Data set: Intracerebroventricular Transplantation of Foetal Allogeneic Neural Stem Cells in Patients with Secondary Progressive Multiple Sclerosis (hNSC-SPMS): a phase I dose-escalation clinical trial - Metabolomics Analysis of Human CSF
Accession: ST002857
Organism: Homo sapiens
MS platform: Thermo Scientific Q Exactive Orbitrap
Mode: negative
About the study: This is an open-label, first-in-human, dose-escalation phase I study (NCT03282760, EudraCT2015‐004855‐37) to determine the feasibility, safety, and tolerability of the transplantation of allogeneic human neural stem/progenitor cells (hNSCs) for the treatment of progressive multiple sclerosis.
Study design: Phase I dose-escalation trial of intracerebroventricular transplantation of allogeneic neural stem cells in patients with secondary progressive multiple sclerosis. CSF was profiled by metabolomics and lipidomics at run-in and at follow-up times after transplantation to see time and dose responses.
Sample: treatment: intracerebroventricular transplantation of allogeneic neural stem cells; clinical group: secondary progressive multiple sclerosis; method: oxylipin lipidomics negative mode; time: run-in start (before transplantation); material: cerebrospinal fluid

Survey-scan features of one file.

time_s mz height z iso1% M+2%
45 685.4936 9.2e4 - - -
45 629.5326 9.2e4 - - -
45 596.5586 8.7e4 - - -
45 690.4860 8.5e4 - - -
45 281.0359 8.2e4 - - -
45 750.4404 8.0e4 - - -
45 622.7399 6.1e4 - - -
45 279.0389 2.1e5 - - -
45 787.4700 1.4e5 - - -
45 791.4654 1.4e5 - - -
45 115.9194 1.2e5 - - -
45 248.8034 1.2e5 - - -
45 473.6534 7.9e4 - - -
45 197.0310 6.5e4 - - -
45 224.9955 6.5e4 - - -
45 612.5324 6.0e4 - - -
45 392.7063 5.3e4 - - -
46 793.4620 6.8e4 - - -
46 257.8191 3.0e5 - - -
46 339.8975 2.7e5 - - -
46 255.8397 2.2e5 - - -
46 170.8322 2.2e5 - - -
46 341.8944 2.1e5 - - -
46 253.8427 1.8e5 - - -
46 219.8449 1.4e5 - - -
46 168.8352 1.3e5 - - -
46 166.8337 1.2e5 - - -
46 267.9443 1.0e5 - - -
46 221.8419 9.9e4 - - -
46 564.7811 9.9e4 - - -
46 624.7367 9.8e4 - - -
46 217.8655 8.9e4 - - -
46 566.7783 8.9e4 - - -
46 227.9992 7.8e4 - - -
46 136.0320 6.5e4 - - -
46 205.0347 6.2e4 - - -
46 232.9880 1.1e5 - - -
46 180.8587 7.9e4 - - -
46 259.8161 7.4e4 - - -
47 118.8984 5.1e4 - - -
